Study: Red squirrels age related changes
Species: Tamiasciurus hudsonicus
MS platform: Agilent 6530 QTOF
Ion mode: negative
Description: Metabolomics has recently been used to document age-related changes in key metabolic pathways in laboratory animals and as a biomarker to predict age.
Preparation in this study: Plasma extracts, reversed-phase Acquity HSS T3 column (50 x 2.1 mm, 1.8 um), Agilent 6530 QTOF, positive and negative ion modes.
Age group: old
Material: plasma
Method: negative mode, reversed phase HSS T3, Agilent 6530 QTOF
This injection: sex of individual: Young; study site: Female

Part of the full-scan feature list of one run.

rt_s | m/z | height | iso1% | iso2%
1296 | 423.275 | 3.2e3 | 28 | 26
1296 | 553.410 | 2.9e3 | 41 | -
1296 | 405.263 | 2.4e3 | 29 | -
1296 | 379.253 | 1.3e3 | - | -
1297 | 339.192 | 4.0e3 | 21 | -
1297 | 329.189 | 2.3e3 | - | -
1297 | 541.337 | 1.4e3 | 39 | -
1297 | 465.294 | 2.8e3 | 30 | -
1297 | 119.908 | 2.1e3 | - | -
1297 | 351.174 | 1.2e3 | - | -
1298 | 577.408 | 2.6e3 | 35 | -
1298 | 511.294 | 1.3e3 | - | -
1298 | 982.999 | 1.5e3 | - | -
1299 | 502.271 | 7.3e3 | 26 | 33
1299 | 580.287 | 3.7e3 | 29 | 11
1299 | 623.378 | 1.8e3 | 43 | -
1299 | 570.259 | 1.3e3 | - | -
1299 | 163.897 | 2.6e3 | - | -
1299 | 494.290 | 2.4e3 | - | -
1299 | 515.311 | 1.6e3 | - | -
1300 | 525.341 | 2.4e3 | - | -
1300 | 475.291 | 4.4e3 | 30 | 23
1300 | 441.288 | 2.4e3 | - | -
1300 | 136.892 | 1.8e3 | - | -
1301 | 349.237 | 1.4e3 | - | -
1301 | 317.213 | 2.5e3 | 25 | -
1301 | 369.247 | 2.0e3 | - | -
1301 | 359.226 | 1.9e3 | - | -
1302 | 313.236 | 8.2e3 | 19 | -
1302 | 375.240 | 4.9e3 | - | -
1302 | 431.280 | 4.3e3 | 32 | -
1302 | 317.211 | 2.8e3 | 23 | -
1302 | 461.261 | 2.2e3 | 33 | -
1302 | 413.290 | 3.9e3 | 32 | -
1302 | 812.543 | 3.3e3 | 47 | -
1302 | 331.211 | 2.3e3 | 36 | -
1302 | 394.148 | 2.1e3 | - | -
1302 | 401.195 | 2.0e3 | - | -
1302 | 524.298 | 1.7e3 | - | -
1302 | 395.166 | 1.6e3 | - | -
1302 | 433.135 | 1.2e3 | - | -
1303 | 620.275 | 5.1e3 | - | -
1303 | 634.247 | 4.7e3 | 38 | -
1303 | 502.294 | 3.9e3 | - | -
1303 | 698.292 | 3.4e3 | 42 | -
1303 | 648.262 | 3.3e3 | 45 | -
1303 | 850.522 | 2.9e3 | 46 | 21
1303 | 814.479 | 2.4e3 | 46 | -
1303 | 622.275 | 2.1e3 | 32 | -
1303 | 692.273 | 2.0e3 | 41 | -
1303 | 335.222 | 1.9e3 | 26 | -
1303 | 132.940 | 1.6e3 | - | -
1303 | 766.280 | 1.4e3 | - | -
1303 | 277.145 | 2.5e3 | - | -
1303 | 269.210 | 2.1e3 | - | -
1303 | 688.263 | 2.0e3 | 31 | 41
1303 | 323.222 | 1.8e3 | 36 | -
1304 | 457.274 | 6.1e3 | 36 | 41
1304 | 405.264 | 2.0e3 | 34 | -
1304 | 535.327 | 5.9e3 | 39 | 13
1304 | 525.303 | 3.5e3 | 36 | -
1304 | 465.320 | 3.3e3 | 36 | -
1304 | 991.581 | 1.9e3 | 62 | -
1304 | 528.287 | 1.5e3 | - | -
1305 | 542.251 | 3.4e3 | 33 | -
1305 | 541.339 | 2.7e3 | 50 | -
1305 | 291.159 | 2.5e3 | - | -
1305 | 409.267 | 2.2e3 | 25 | -
1305 | 376.202 | 2.2e3 | - | -
1305 | 323.096 | 2.1e3 | - | -
1305 | 352.101 | 1.6e3 | - | -
1305 | 528.292 | 1.6e3 | 38 | 42
1305 | 342.070 | 1.5e3 | - | -
1305 | 610.243 | 1.4e3 | - | -
1305 | 401.232 | 3.2e3 | - | -
1305 | 532.224 | 1.4e3 | - | -
1305 | 597.308 | 1.2e3 | - | -
1306 | 571.422 | 1.8e3 | 48 | -
1306 | 487.321 | 1.7e3 | - | -
1306 | 538.316 | 5.5e3 | 33 | 16
1306 | 407.279 | 4.7e3 | 24 | -
1306 | 477.253 | 4.4e3 | - | -
1306 | 321.207 | 3.4e3 | - | -
1306 | 433.295 | 3.4e3 | 27 | -
1306 | 465.314 | 2.5e3 | - | -
1307 | 553.410 | 6.4e3 | 39 | -
1307 | 424.154 | 2.3e3 | - | -
1307 | 98.939 | 1.9e3 | - | -
1307 | 396.196 | 1.4e3 | - | -
1307 | 363.216 | 6.1e3 | 23 | -
1307 | 395.154 | 3.3e3 | - | -
1307 | 414.129 | 2.1e3 | - | -
1307 | 393.269 | 2.1e3 | 29 | -
1307 | 425.179 | 1.5e3 | - | -
1307 | 332.211 | 1.4e3 | - | -
1307 | 402.231 | 1.3e3 | - | -
1308 | 365.142 | 1.6e3 | - | -
1308 | 192.928 | 1.2e3 | - | -
1308 | 271.227 | 2.9e3 | - | -
1309 | 269.212 | 2.1e3 | - | -
1309 | 211.171 | 2.0e3 | - | -
1309 | 132.940 | 1.8e3 | - | -
1309 | 319.228 | 7.8e3 | 23 | -
1309 | 623.380 | 2.8e3 | 42 | -
1309 | 405.271 | 2.5e3 | - | -
1309 | 446.230 | 2.5e3 | - | -
1309 | 577.404 | 2.0e3 | - | -
1309 | 453.252 | 1.5e3 | - | -
1309 | 414.226 | 1.5e3 | - | -
1309 | 411.273 | 1.2e3 | - | -
1310 | 355.202 | 7.4e3 | 25 | 32
1310 | 586.316 | 4.5e3 | 36 | -
1310 | 579.422 | 3.9e3 | - | -
1310 | 359.221 | 3.5e3 | - | -
1310 | 335.145 | 3.0e3 | - | -
1310 | 383.216 | 2.8e3 | - | -
1310 | 416.141 | 2.5e3 | - | -
1310 | 257.129 | 2.4e3 | - | -
1310 | 455.308 | 1.9e3 | - | -
1310 | 484.292 | 1.8e3 | - | -
1310 | 283.227 | 1.8e3 | - | -
1310 | 373.215 | 1.7e3 | - | -
1310 | 436.201 | 1.5e3 | - | -
1310 | 279.164 | 1.4e3 | - | -
1310 | 253.217 | 1.3e3 | - | -
1310 | 331.215 | 6.0e3 | - | -
1310 | 380.168 | 5.0e3 | 38 | -
1310 | 397.169 | 4.8e3 | 40 | -
1310 | 421.328 | 4.1e3 | - | -
1310 | 245.176 | 3.8e3 | 20 | -
1310 | 489.311 | 1.8e3 | - | -
1310 | 399.347 | 1.6e3 | - | -
1310 | 314.120 | 1.3e3 | - | -
1311 | 854.556 | 5.3e3 | 48 | -
1311 | 328.099 | 4.1e3 | - | -
1311 | 895.557 | 4.0e3 | 50 | 20
1311 | 519.401 | 3.8e3 | 33 | -
1311 | 882.546 | 3.3e3 | 60 | 20
1311 | 617.475 | 3.2e3 | 52 | -
1311 | 784.475 | 2.7e3 | - | -
1311 | 615.458 | 1.7e3 | 40 | -
1311 | 578.330 | 1.6e3 | - | -
1311 | 891.479 | 1.4e3 | - | -
1311 | 409.274 | 1.3e3 | - | -
1311 | 812.543 | 5.4e3 | 52 | -
1311 | 311.213 | 3.0e3 | - | -
1311 | 622.274 | 2.7e3 | - | -
1311 | 599.343 | 2.7e3 | - | -
1311 | 501.275 | 2.6e3 | - | -
1311 | 347.103 | 2.4e3 | - | -
1311 | 525.344 | 1.8e3 | - | -
1311 | 295.381 | 1.5e3 | - | -
1312 | 526.317 | 5.0e3 | - | -
1312 | 692.272 | 2.6e3 | 43 | -
1312 | 284.223 | 1.9e3 | - | -
1312 | 361.210 | 1.5e3 | - | -
1313 | 698.290 | 5.1e3 | 38 | 13
1313 | 243.196 | 4.0e3 | - | -
1313 | 497.294 | 2.9e3 | - | -
1313 | 946.618 | 1.7e3 | 68 | -
1313 | 134.864 | 1.5e3 | - | -
1313 | 620.275 | 6.3e3 | 32 | -
1313 | 710.248 | 1.2e3 | - | -
1314 | 848.544 | 5.1e3 | 55 | 20
1314 | 449.151 | 4.4e3 | 34 | -
1314 | 343.082 | 4.2e3 | 25 | -
1314 | 766.279 | 1.3e3 | - | -
1314 | 542.250 | 7.0e3 | 26 | -
1314 | 399.217 | 3.4e3 | 28 | -
1314 | 949.534 | 3.0e3 | 66 | 34
1314 | 574.191 | 2.5e3 | 39 | 22
1314 | 532.223 | 2.3e3 | - | -
1314 | 967.580 | 1.9e3 | 55 | -
1314 | 688.261 | 1.8e3 | - | -
1315 | 409.294 | 3.9e3 | 29 | -
1315 | 383.242 | 3.3e3 | - | -
1315 | 269.212 | 2.6e3 | - | -
1315 | 610.244 | 2.4e3 | 37 | 34
1315 | 136.991 | 1.5e3 | - | -
1315 | 483.313 | 1.2e3 | - | -
1315 | 369.215 | 5.5e3 | 25 | -
1315 | 357.262 | 3.0e3 | - | -
1315 | 445.328 | 1.8e3 | 40 | -
1315 | 790.554 | 1.2e3 | - | -
1316 | 528.287 | 8.0e3 | 31 | 38
1316 | 285.243 | 8.0e3 | 21 | -
1316 | 271.227 | 4.9e3 | 19 | -
1316 | 866.553 | 3.1e3 | 43 | -
1316 | 155.107 | 2.9e3 | - | -
1316 | 385.213 | 2.4e3 | 29 | -
1316 | 132.938 | 1.9e3 | - | -
1316 | 299.151 | 1.5e3 | - | -
1316 | 481.317 | 1.4e3 | - | -
1316 | 478.294 | 1.2e3 | - | -
1316 | 371.223 | 5.3e3 | 23 | -
1316 | 305.248 | 4.5e3 | 25 | -
1316 | 101.935 | 3.5e3 | - | -
1316 | 606.303 | 3.3e3 | - | -
1316 | 453.254 | 2.9e3 | - | -
1316 | 895.511 | 2.0e3 | 71 | 24
1316 | 842.555 | 1.8e3 | 54 | -
1316 | 453.314 | 1.7e3 | - | -
1316 | 450.270 | 1.6e3 | - | -
1317 | 596.277 | 1.4e3 | - | -
1317 | 595.292 | 1.3e3 | - | -
1317 | 407.200 | 1.2e3 | - | -
1317 | 467.315 | 3.6e3 | 30 | -
1317 | 128.950 | 2.1e3 | - | -
1317 | 180.973 | 1.4e3 | - | -
1318 | 431.284 | 4.4e3 | - | -
1318 | 134.893 | 3.9e3 | - | -
1318 | 311.173 | 3.6e3 | - | -
1318 | 117.928 | 2.0e3 | - | -
1318 | 455.289 | 1.7e3 | 28 | 48
1318 | 580.360 | 1.7e3 | - | -
1318 | 395.157 | 1.5e3 | - | -
1318 | 242.943 | 1.4e3 | - | -
1318 | 433.296 | 6.4e3 | 34 | -
1318 | 174.955 | 4.9e3 | - | -
1318 | 379.257 | 2.9e3 | - | -
1318 | 102.949 | 1.9e3 | - | -
1318 | 619.292 | 1.7e3 | - | -
1318 | 424.158 | 1.3e3 | - | -
1318 | 487.309 | 1.2e3 | - | -
1319 | 248.961 | 2.0e3 | - | -
1319 | 495.329 | 1.2e3 | - | -
1319 | 425.286 | 1.2e3 | - | -
1319 | 435.309 | 2.8e3 | 40 | -
1319 | 453.159 | 1.4e3 | - | -
1319 | 215.032 | 1.3e3 | - | -
1320 | 700.305 | 6.6e3 | 35 | -
1320 | 416.245 | 6.0e3 | - | -
1320 | 362.141 | 2.9e3 | - | -
1320 | 690.277 | 2.7e3 | 39 | -
1320 | 449.292 | 2.5e3 | - | -
1320 | 768.292 | 2.0e3 | 37 | -
1320 | 762.274 | 1.9e3 | 35 | -
1320 | 485.280 | 1.9e3 | - | -
1320 | 758.264 | 1.2e3 | 42 | 51
1320 | 504.310 | 7.7e3 | 31 | -
1320 | 636.260 | 7.7e3 | 41 | 14
1320 | 650.276 | 7.0e3 | 43 | 19
1320 | 694.287 | 3.1e3 | 47 | 14
1320 | 129.937 | 2.8e3 | - | -
1320 | 395.278 | 2.7e3 | - | -
1320 | 119.908 | 1.8e3 | - | -
1320 | 250.151 | 1.4e3 | - | -
1320 | 952.629 | 1.2e3 | - | -
1321 | 441.321 | 4.1e3 | 36 | -
1321 | 427.304 | 3.8e3 | 28 | -
1321 | 173.927 | 3.1e3 | - | -
1321 | 279.231 | 1.7e3 | - | -
1321 | 836.544 | 5.1e3 | 49 | 20
1321 | 361.238 | 5.0e3 | 27 | -
1321 | 385.208 | 2.7e3 | - | -
1321 | 379.266 | 1.6e3 | - | -
1322 | 860.541 | 1.9e3 | - | -
1322 | 880.566 | 1.3e3 | - | -
1322 | 337.238 | 5.7e3 | 24 | -
1322 | 544.266 | 5.6e3 | 27 | -
1322 | 594.302 | 4.2e3 | 52 | 20
1322 | 957.596 | 2.9e3 | - | -
1322 | 163.897 | 2.3e3 | - | -
1322 | 674.273 | 2.3e3 | 44 | -
1322 | 325.235 | 2.1e3 | 21 | -
1322 | 724.302 | 1.9e3 | - | -
1322 | 534.236 | 1.7e3 | - | -
1322 | 576.205 | 1.7e3 | 49 | -
1322 | 598.248 | 1.4e3 | - | -
1322 | 479.305 | 1.3e3 | - | -
1323 | 380.257 | 6.8e3 | - | -
1323 | 381.260 | 3.8e3 | 25 | -
1323 | 602.301 | 2.9e3 | 35 | 40
1323 | 646.288 | 2.2e3 | - | -
1323 | 660.261 | 2.0e3 | 54 | -
1323 | 583.323 | 2.4e3 | - | -
1323 | 981.595 | 1.2e3 | - | -
1323 | 977.566 | 1.2e3 | - | -
1323 | 959.582 | 1.2e3 | 79 | -
1324 | 568.270 | 3.8e3 | - | -
1324 | 600.206 | 1.5e3 | 61 | -
1324 | 569.266 | 1.4e3 | - | -
1324 | 131.944 | 4.9e3 | - | -
1324 | 438.232 | 3.6e3 | - | -
1324 | 506.214 | 1.8e3 | - | -
1324 | 553.327 | 1.7e3 | - | -
1324 | 102.948 | 1.6e3 | - | -
1325 | 309.174 | 5.1e3 | 21 | -
1325 | 855.479 | 3.8e3 | - | -
1325 | 484.232 | 3.8e3 | - | -
1325 | 474.205 | 3.6e3 | - | -
1325 | 407.286 | 3.3e3 | 31 | -
1325 | 538.152 | 2.1e3 | - | -
1325 | 481.324 | 1.4e3 | - | -
1325 | 752.470 | 2.2e3 | 48 | -
1325 | 471.303 | 1.7e3 | - | -
1325 | 427.256 | 1.4e3 | - | -
1325 | 455.283 | 1.3e3 | - | -
1326 | 470.318 | 3.2e3 | - | -
1326 | 333.221 | 1.9e3 | - | -
1326 | 312.173 | 1.4e3 | - | -
1326 | 622.288 | 5.4e3 | 36 | 37
1326 | 935.576 | 3.7e3 | 46 | -
1326 | 854.552 | 2.7e3 | - | -
1326 | 363.251 | 2.3e3 | - | -
1326 | 690.277 | 2.1e3 | - | -
1326 | 535.328 | 1.6e3 | 38 | -
1326 | 575.358 | 1.5e3 | - | -
1326 | 768.291 | 1.4e3 | - | -
1327 | 636.261 | 7.0e3 | 41 | -
1327 | 700.307 | 4.9e3 | - | -
1327 | 694.287 | 2.8e3 | - | -
1327 | 379.266 | 2.3e3 | - | -
1327 | 816.572 | 1.6e3 | - | -
1327 | 712.265 | 1.4e3 | - | -
1327 | 401.289 | 1.2e3 | - | -
1327 | 213.186 | 4.5e3 | - | -
1327 | 415.165 | 1.5e3 | - | -
1327 | 365.236 | 1.5e3 | - | -
1327 | 868.569 | 1.4e3 | - | -
1328 | 451.307 | 2.4e3 | 31 | -
1328 | 447.192 | 2.1e3 | - | -
1328 | 414.228 | 1.8e3 | - | -
1328 | 701.447 | 3.0e3 | - | -
1328 | 956.712 | 1.6e3 | - | -
1329 | 842.592 | 4.5e3 | 49 | 18
1329 | 386.198 | 4.2e3 | - | -
1329 | 621.507 | 3.1e3 | 37 | -
1329 | 382.183 | 2.9e3 | - | -
1329 | 528.309 | 2.3e3 | - | -
1329 | 591.339 | 2.1e3 | - | -
1329 | 279.232 | 2.1e3 | - | -
1330 | 977.568 | 2.0e3 | 75 | -
1330 | 323.258 | 2.0e3 | - | -
1330 | 768.520 | 1.5e3 | - | -
1330 | 602.305 | 1.4e3 | - | -
1330 | 798.524 | 1.3e3 | 64 | -
1330 | 674.278 | 1.3e3 | 60 | -
1330 | 544.267 | 7.4e3 | 28 | -
1330 | 410.140 | 5.5e3 | - | -
1330 | 953.565 | 4.0e3 | 47 | -
1330 | 656.319 | 3.1e3 | 44 | -
1330 | 576.203 | 2.9e3 | 33 | -
1331 | 973.613 | 2.5e3 | 43 | -
1331 | 317.175 | 1.8e3 | - | -
1331 | 657.324 | 1.5e3 | - | -
1331 | 621.494 | 1.3e3 | - | -
1331 | 794.591 | 7.2e3 | 48 | 14
1331 | 225.186 | 7.2e3 | - | -
1331 | 335.235 | 6.5e3 | 21 | -
1331 | 480.313 | 4.3e3 | - | -
1331 | 626.278 | 3.8e3 | 42 | -
1331 | 269.211 | 3.3e3 | 21 | -
1331 | 483.330 | 1.7e3 | - | -
1331 | 161.045 | 1.4e3 | - | -
1332 | 463.301 | 3.5e3 | - | -
1332 | 351.253 | 3.0e3 | 31 | -
1332 | 598.290 | 2.8e3 | - | -
1332 | 614.339 | 2.2e3 | - | -
1332 | 670.290 | 1.5e3 | - | -
1332 | 397.295 | 7.1e3 | 28 | -
1332 | 365.265 | 4.0e3 | - | -
1332 | 366.267 | 2.2e3 | - | -
1332 | 333.220 | 2.2e3 | 32 | -
1332 | 297.157 | 2.0e3 | - | -
1332 | 305.244 | 1.5e3 | - | -
1332 | 421.295 | 1.5e3 | - | -
1332 | 134.864 | 1.4e3 | - | -
1332 | 489.314 | 1.2e3 | - | -
1333 | 349.238 | 6.4e3 | 33 | -
1333 | 863.560 | 1.8e3 | - | -
1333 | 960.651 | 1.5e3 | 50 | -
1333 | 546.320 | 1.4e3 | - | -
1333 | 321.240 | 1.4e3 | - | -
1333 | 690.279 | 1.4e3 | - | -
1333 | 868.569 | 1.3e3 | - | -
1333 | 455.328 | 1.3e3 | - | -
1333 | 375.254 | 7.1e3 | 27 | -
1333 | 622.290 | 4.2e3 | - | -
1333 | 700.307 | 4.0e3 | - | -
1333 | 213.185 | 3.4e3 | - | -
1333 | 437.322 | 2.1e3 | - | -
1333 | 624.287 | 1.9e3 | - | -
1333 | 331.263 | 1.7e3 | - | -
1333 | 894.590 | 1.4e3 | 58 | -
1334 | 409.293 | 2.4e3 | - | -
1334 | 163.897 | 2.0e3 | - | -
1334 | 128.950 | 2.0e3 | - | -
1334 | 623.302 | 1.8e3 | - | -
1334 | 215.031 | 1.5e3 | - | -
1334 | 661.399 | 2.1e3 | 54 | -
1334 | 275.171 | 1.4e3 | - | -
1334 | 594.289 | 1.3e3 | 59 | -
1334 | 620.310 | 1.2e3 | - | -
1335 | 882.587 | 5.4e3 | 54 | 25
1335 | 593.276 | 4.3e3 | - | -
1335 | 115.921 | 1.8e3 | - | -
1335 | 509.348 | 1.3e3 | - | -
1335 | 180.973 | 1.2e3 | - | -
1335 | 385.237 | 8.1e3 | - | -
